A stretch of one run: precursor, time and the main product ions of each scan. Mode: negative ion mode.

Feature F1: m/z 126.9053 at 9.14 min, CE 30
```
126.9042 = 100
```

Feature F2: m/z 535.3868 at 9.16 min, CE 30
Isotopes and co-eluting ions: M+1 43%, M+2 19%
```
489.3791 = 100
```

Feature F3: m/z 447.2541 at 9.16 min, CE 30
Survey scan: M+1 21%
```
279.2329 = 100
```

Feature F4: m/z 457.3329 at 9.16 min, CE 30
```
117.0341 = 35
161.0222 = 10
313.2578 = 10
331.2643 = 12
367.3019 = 6
382.2889 = 6
385.3143 = 100
457.3337 = 45
```

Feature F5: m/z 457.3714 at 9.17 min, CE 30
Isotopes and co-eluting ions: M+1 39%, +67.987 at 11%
```
117.0345 = 27
313.2584 = 9
385.3159 = 100
457.3729 = 26
```

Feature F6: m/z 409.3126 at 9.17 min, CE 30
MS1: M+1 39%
```
335.2380 = 13
409.3120 = 100
```

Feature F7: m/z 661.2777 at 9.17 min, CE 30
```
152.9947 = 100
171.0062 = 35
255.2336 = 87
433.2333 = 59
```

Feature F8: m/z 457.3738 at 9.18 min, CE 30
```
117.0345 = 70
161.0249 = 12
313.2590 = 22
385.3135 = 100
457.3723 = 33
```

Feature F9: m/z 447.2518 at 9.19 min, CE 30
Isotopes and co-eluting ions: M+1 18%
```
279.2326 = 100
```

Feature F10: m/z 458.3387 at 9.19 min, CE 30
```
117.0338 = 34
118.0366 = 30
385.3130 = 15
386.3187 = 100
458.3349 = 95
```

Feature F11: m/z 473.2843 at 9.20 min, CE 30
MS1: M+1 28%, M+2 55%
```
473.2835 = 100
```

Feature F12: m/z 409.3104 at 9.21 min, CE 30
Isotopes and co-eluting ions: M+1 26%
```
409.3125 = 100
```

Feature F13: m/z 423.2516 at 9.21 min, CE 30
```
255.2335 = 100
```

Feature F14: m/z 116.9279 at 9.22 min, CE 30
```
100.9262 = 100
```

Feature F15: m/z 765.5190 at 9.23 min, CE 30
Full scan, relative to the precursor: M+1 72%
```
194.4243 = 6
765.5201 = 100
```

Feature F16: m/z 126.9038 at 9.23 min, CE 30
```
126.9055 = 100
```

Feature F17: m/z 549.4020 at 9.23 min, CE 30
```
549.5212 = 100
```

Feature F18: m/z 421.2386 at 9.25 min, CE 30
```
110.9850 = 100
```

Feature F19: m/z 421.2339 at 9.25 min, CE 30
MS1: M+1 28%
```
110.9858 = 100
```

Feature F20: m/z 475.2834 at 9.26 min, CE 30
```
307.2641 = 100
```

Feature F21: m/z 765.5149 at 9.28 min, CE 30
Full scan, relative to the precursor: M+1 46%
```
765.5187 = 100
```

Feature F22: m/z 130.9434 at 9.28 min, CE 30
```
100.9341 = 100
```

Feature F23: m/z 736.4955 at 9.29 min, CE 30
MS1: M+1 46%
```
277.2171 = 87
279.2314 = 100
736.4959 = 95
```

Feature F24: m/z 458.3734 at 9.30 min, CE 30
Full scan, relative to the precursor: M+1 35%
```
117.0339 = 32
385.3149 = 25
386.3182 = 100
458.3763 = 39
```

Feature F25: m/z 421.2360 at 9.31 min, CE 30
```
185.0229 = 100
```

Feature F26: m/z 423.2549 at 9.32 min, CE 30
```
255.2328 = 100
```

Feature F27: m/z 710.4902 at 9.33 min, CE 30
```
279.2330 = 100
280.2349 = 100
604.5154 = 19
```

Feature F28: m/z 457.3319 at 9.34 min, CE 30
```
117.0338 = 26
189.0963 = 7
313.2571 = 10
331.2681 = 8
367.3048 = 7
385.3147 = 100
457.3328 = 22
```

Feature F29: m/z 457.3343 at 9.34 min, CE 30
```
117.0340 = 29
161.0233 = 6
313.2550 = 15
331.2718 = 7
367.3055 = 13
385.3154 = 100
385.4492 = 6
457.3333 = 22
```

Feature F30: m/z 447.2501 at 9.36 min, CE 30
```
279.2325 = 100
```

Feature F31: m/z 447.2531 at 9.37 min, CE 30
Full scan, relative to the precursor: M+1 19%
```
279.2330 = 100
```

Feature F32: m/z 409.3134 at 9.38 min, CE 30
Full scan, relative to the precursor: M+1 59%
```
409.3120 = 100
```

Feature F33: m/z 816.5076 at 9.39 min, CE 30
```
816.5062 = 100
```

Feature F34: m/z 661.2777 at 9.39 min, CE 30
```
152.9961 = 100
171.0052 = 39
255.2348 = 39
```

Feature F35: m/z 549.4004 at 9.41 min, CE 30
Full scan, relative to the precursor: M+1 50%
```
462.4054 = 100
```

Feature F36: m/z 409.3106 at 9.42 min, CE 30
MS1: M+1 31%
```
409.3121 = 100
```

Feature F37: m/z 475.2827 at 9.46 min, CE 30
```
307.2664 = 100
```

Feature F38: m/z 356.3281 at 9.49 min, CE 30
```
310.3172 = 100
```

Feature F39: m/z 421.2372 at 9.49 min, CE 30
```
185.0218 = 100
```

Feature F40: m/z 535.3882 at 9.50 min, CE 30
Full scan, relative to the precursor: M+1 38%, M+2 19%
```
353.6670 = 40
489.3825 = 100
```

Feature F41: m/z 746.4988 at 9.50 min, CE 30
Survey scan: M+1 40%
```
530.4628 = 48
710.5220 = 100
```

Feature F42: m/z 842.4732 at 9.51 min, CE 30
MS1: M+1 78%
```
100.9336 = 87
130.9437 = 100
131.8744 = 25
```

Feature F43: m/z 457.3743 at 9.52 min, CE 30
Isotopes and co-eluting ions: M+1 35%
```
313.2583 = 14
385.3148 = 100
457.3721 = 47
```

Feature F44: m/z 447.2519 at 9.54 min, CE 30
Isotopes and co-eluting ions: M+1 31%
```
279.2337 = 100
```

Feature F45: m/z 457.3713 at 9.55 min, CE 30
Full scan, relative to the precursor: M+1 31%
```
313.2568 = 15
367.3059 = 6
385.3152 = 100
457.3732 = 28
```

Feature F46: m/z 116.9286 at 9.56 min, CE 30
```
100.9248 = 100
```

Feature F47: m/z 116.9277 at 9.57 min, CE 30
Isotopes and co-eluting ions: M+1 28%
```
100.9255 = 100
```

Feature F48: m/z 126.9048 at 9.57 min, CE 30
```
126.9050 = 100
```

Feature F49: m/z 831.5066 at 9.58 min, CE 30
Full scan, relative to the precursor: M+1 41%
```
553.2847 = 11
831.5049 = 100
```

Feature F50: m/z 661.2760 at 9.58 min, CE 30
```
152.9952 = 100
171.0064 = 62
433.2379 = 55
```

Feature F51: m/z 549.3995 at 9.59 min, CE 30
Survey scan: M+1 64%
```
259.9487 = 47
503.3984 = 83
517.3538 = 100
```

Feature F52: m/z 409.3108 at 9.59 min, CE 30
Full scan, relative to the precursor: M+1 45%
```
409.2762 = 17
409.3130 = 100
```

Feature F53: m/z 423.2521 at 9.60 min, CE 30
```
255.2343 = 100
```

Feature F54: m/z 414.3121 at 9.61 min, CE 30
```
217.6403 = 11
414.3095 = 100
```

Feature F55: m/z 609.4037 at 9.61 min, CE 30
```
340.6160 = 100
380.2950 = 80
```

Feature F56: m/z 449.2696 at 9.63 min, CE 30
```
281.2470 = 100
```

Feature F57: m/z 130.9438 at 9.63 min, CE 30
```
100.9331 = 100
```

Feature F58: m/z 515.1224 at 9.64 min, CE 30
```
191.0556 = 100
```

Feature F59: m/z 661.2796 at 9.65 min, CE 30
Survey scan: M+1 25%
```
152.9943 = 100
171.0058 = 68
433.2341 = 42
661.2740 = 31
```

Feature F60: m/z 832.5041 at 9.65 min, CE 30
```
832.5095 = 100
```

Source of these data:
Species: Ipomoea batatas
MS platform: Shimadzu LCMS-9030
Sample: strain: Blesbok; extract: 80% methanol; material: leaves; method: reversed-phase C18, negative mode, Shimadzu LCMS-9030 qTOF; chromatography: Reversed phase; Shim pack Velox C18 (100 x 2.1 mm, 2.7 um); number: 4
Study: Metabolomic profiles of sweet potato (Ipomoea batatas) cultivars: Insights into biochemical differences
